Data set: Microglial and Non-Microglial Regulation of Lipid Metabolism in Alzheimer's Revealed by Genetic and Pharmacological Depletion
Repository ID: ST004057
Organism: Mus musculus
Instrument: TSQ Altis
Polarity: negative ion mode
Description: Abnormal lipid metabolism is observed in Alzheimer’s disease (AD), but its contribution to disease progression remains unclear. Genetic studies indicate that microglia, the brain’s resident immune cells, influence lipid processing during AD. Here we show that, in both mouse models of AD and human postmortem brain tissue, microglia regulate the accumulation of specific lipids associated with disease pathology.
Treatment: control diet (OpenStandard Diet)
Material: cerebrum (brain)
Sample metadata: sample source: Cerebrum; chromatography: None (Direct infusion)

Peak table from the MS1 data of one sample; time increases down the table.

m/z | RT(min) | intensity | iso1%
971.6 | 0.13 | 3.6e4 | -
642.7 | 0.13 | 3.5e4 | -
952.3 | 0.13 | 3.2e4 | -
878.9 | 0.13 | 2.7e4 | -
981.1 | 0.13 | 2.7e4 | -
724.8 | 0.13 | 6.9e4 | -
838.8 | 0.13 | 6.6e4 | -
576.8 | 0.13 | 6.0e4 | -
669.6 | 0.13 | 4.7e4 | -
613.0 | 0.13 | 4.0e4 | -
640.2 | 0.13 | 4.0e4 | -
604.0 | 0.13 | 4.0e4 | -
930.2 | 0.13 | 3.7e4 | -
697.3 | 0.13 | 3.5e4 | -
953.6 | 0.13 | 3.5e4 | -
997.6 | 0.13 | 3.4e4 | -
801.9 | 0.13 | 3.1e4 | -
634.0 | 0.13 | 3.0e4 | -
940.9 | 0.13 | 2.9e4 | -
509.7 | 0.13 | 2.7e4 | -
999.6 | 0.13 | 1.9e4 | -
772.8 | 0.14 | 8.6e4 | -
515.3 | 0.14 | 5.1e4 | -
665.7 | 0.14 | 5.0e4 | -
859.8 | 0.14 | 4.7e4 | -
607.4 | 0.14 | 4.7e4 | -
593.8 | 0.14 | 4.2e4 | -
853.6 | 0.14 | 3.8e4 | -
971.3 | 0.14 | 3.4e4 | -
803.9 | 0.14 | 3.1e4 | -
553.7 | 0.15 | 8.2e4 | -
752.8 | 0.15 | 7.4e4 | -
755.8 | 0.15 | 5.8e4 | -
573.8 | 0.15 | 5.7e4 | -
523.5 | 0.15 | 5.7e4 | -
739.0 | 0.15 | 5.7e4 | -
936.5 | 0.15 | 5.2e4 | -
683.4 | 0.15 | 4.5e4 | -
809.1 | 0.15 | 4.4e4 | -
513.5 | 0.15 | 3.1e4 | -
880.1 | 0.15 | 2.8e4 | -
634.9 | 0.15 | 2.6e4 | -
591.4 | 0.16 | 1.5e5 | 34
588.9 | 0.16 | 1.2e5 | -
587.3 | 0.16 | 1.0e5 | -
589.9 | 0.16 | 8.9e4 | -
588.2 | 0.16 | 8.8e4 | -
573.1 | 0.16 | 8.8e4 | -
575.6 | 0.16 | 8.5e4 | -
538.4 | 0.16 | 8.1e4 | -
578.2 | 0.16 | 7.7e4 | -
518.1 | 0.16 | 5.9e4 | -
529.7 | 0.16 | 5.8e4 | -
960.6 | 0.16 | 5.5e4 | -
524.1 | 0.16 | 5.3e4 | -
699.1 | 0.16 | 5.0e4 | -
585.4 | 0.16 | 5.0e4 | -
832.1 | 0.16 | 4.8e4 | -
731.5 | 0.16 | 4.7e4 | -
626.6 | 0.16 | 4.5e4 | -
637.9 | 0.16 | 4.2e4 | -
630.6 | 0.16 | 4.0e4 | -
622.3 | 0.16 | 3.8e4 | -
958.1 | 0.16 | 3.8e4 | -
829.6 | 0.16 | 3.7e4 | -
533.3 | 0.16 | 3.4e4 | -
827.8 | 0.16 | 3.4e4 | -
996.8 | 0.16 | 2.1e4 | -
861.4 | 0.16 | 2.1e4 | -
742.6 | 0.17 | 6.3e4 | -
852.6 | 0.17 | 5.5e4 | -
643.9 | 0.17 | 5.3e4 | -
737.4 | 0.17 | 5.3e4 | -
674.4 | 0.17 | 5.1e4 | -
703.8 | 0.17 | 4.4e4 | -
598.3 | 0.17 | 4.2e4 | -
611.6 | 0.17 | 4.0e4 | -
910.5 | 0.17 | 3.0e4 | -
976.2 | 0.17 | 2.3e4 | -
932.8 | 0.17 | 2.2e4 | -
772.2 | 0.18 | 8.6e4 | -
727.2 | 0.18 | 8.5e4 | -
740.5 | 0.18 | 6.2e4 | -
777.4 | 0.18 | 5.2e4 | -
984.7 | 0.18 | 5.2e4 | -
660.9 | 0.18 | 4.8e4 | -
800.7 | 0.18 | 4.5e4 | -
698.3 | 0.18 | 4.4e4 | -
594.4 | 0.18 | 4.2e4 | -
983.5 | 0.18 | 3.9e4 | -
813.9 | 0.18 | 3.7e4 | -
992.9 | 0.18 | 2.8e4 | -
977.3 | 0.18 | 2.6e4 | -
989.9 | 0.18 | 1.3e4 | -
875.6 | 0.18 | 6.5e4 | -
896.2 | 0.18 | 6.2e4 | -
898.4 | 0.18 | 5.8e4 | -
508.3 | 0.18 | 5.7e4 | -
675.1 | 0.18 | 5.5e4 | -
733.4 | 0.18 | 5.2e4 | -
571.4 | 0.18 | 5.0e4 | -
944.1 | 0.18 | 4.0e4 | -
843.8 | 0.18 | 3.9e4 | -
859.3 | 0.18 | 3.1e4 | -
696.7 | 0.19 | 4.6e4 | -
667.1 | 0.19 | 4.5e4 | -
938.8 | 0.19 | 4.1e4 | -
662.6 | 0.19 | 4.1e4 | -
739.6 | 0.19 | 4.1e4 | -
663.3 | 0.19 | 4.0e4 | -
633.1 | 0.19 | 3.9e4 | -
671.6 | 0.19 | 3.7e4 | -
954.3 | 0.19 | 3.6e4 | -
892.3 | 0.19 | 3.6e4 | -
925.2 | 0.19 | 3.5e4 | -
751.3 | 0.20 | 8.5e4 | -
744.9 | 0.20 | 7.7e4 | -
793.4 | 0.20 | 6.2e4 | -
654.8 | 0.20 | 5.9e4 | -
901.6 | 0.20 | 4.5e4 | -
894.5 | 0.20 | 4.5e4 | -
641.1 | 0.20 | 4.4e4 | -
937.5 | 0.20 | 4.3e4 | -
866.6 | 0.20 | 4.3e4 | -
853.4 | 0.20 | 4.2e4 | -
741.9 | 0.20 | 4.2e4 | -
613.9 | 0.20 | 4.2e4 | -
783.7 | 0.20 | 4.0e4 | -
854.0 | 0.20 | 3.6e4 | -
967.8 | 0.20 | 3.5e4 | -
912.6 | 0.20 | 3.1e4 | -
968.5 | 0.20 | 2.6e4 | -
967.0 | 0.20 | 2.1e4 | -
694.6 | 0.21 | 8.0e4 | 66
942.7 | 0.21 | 5.2e4 | -
644.1 | 0.21 | 5.0e4 | -
672.4 | 0.21 | 4.8e4 | -
969.1 | 0.21 | 4.3e4 | -
869.3 | 0.21 | 4.0e4 | -
978.3 | 0.21 | 4.0e4 | -
670.8 | 0.21 | 3.8e4 | -
815.9 | 0.21 | 3.7e4 | -
830.1 | 0.21 | 3.5e4 | -
741.2 | 0.21 | 3.4e4 | -
622.0 | 0.21 | 3.2e4 | -
950.0 | 0.21 | 2.8e4 | -
525.3 | 0.22 | 6.1e4 | -
899.3 | 0.22 | 5.8e4 | -
628.9 | 0.22 | 5.6e4 | -
955.5 | 0.22 | 4.1e4 | -
951.4 | 0.22 | 3.9e4 | -
990.6 | 0.22 | 3.8e4 | -
996.5 | 0.22 | 2.8e4 | -
944.7 | 0.22 | 2.5e4 | -
597.6 | 0.23 | 9.5e4 | -
707.2 | 0.23 | 7.4e4 | -
810.1 | 0.23 | 6.2e4 | -
826.8 | 0.23 | 6.1e4 | -
757.9 | 0.23 | 5.9e4 | -
914.7 | 0.23 | 5.8e4 | -
785.8 | 0.23 | 5.1e4 | -
599.2 | 0.23 | 4.5e4 | -
802.0 | 0.23 | 4.4e4 | -
652.9 | 0.23 | 4.2e4 | -
945.4 | 0.23 | 4.2e4 | -
940.6 | 0.23 | 4.0e4 | -
593.4 | 0.23 | 3.9e4 | -
977.6 | 0.23 | 3.5e4 | -
587.5 | 0.23 | 6.4e4 | -
574.4 | 0.23 | 6.1e4 | -
718.5 | 0.23 | 5.6e4 | -
642.5 | 0.23 | 5.2e4 | -
533.7 | 0.23 | 5.1e4 | -
720.9 | 0.23 | 5.0e4 | -
595.1 | 0.23 | 4.7e4 | -
631.0 | 0.23 | 4.7e4 | -
676.0 | 0.23 | 4.6e4 | -
902.7 | 0.23 | 4.4e4 | 70
719.9 | 0.23 | 3.5e4 | -
524.5 | 0.24 | 7.8e4 | -
517.9 | 0.24 | 7.5e4 | -
648.6 | 0.24 | 7.1e4 | -
827.5 | 0.24 | 5.2e4 | -
918.5 | 0.24 | 5.1e4 | -
636.1 | 0.24 | 4.6e4 | -
934.1 | 0.24 | 4.4e4 | -
926.6 | 0.24 | 4.2e4 | -
991.5 | 0.24 | 4.2e4 | -
959.4 | 0.24 | 3.6e4 | -
711.8 | 0.25 | 7.5e4 | -
725.2 | 0.25 | 7.3e4 | -
868.4 | 0.25 | 6.6e4 | 69
661.7 | 0.25 | 6.6e4 | -
825.9 | 0.25 | 6.4e4 | -
581.2 | 0.25 | 5.8e4 | -
664.6 | 0.25 | 5.4e4 | -
954.8 | 0.25 | 5.1e4 | -
580.0 | 0.25 | 4.9e4 | -
966.5 | 0.25 | 4.4e4 | -
974.4 | 0.25 | 3.7e4 | -
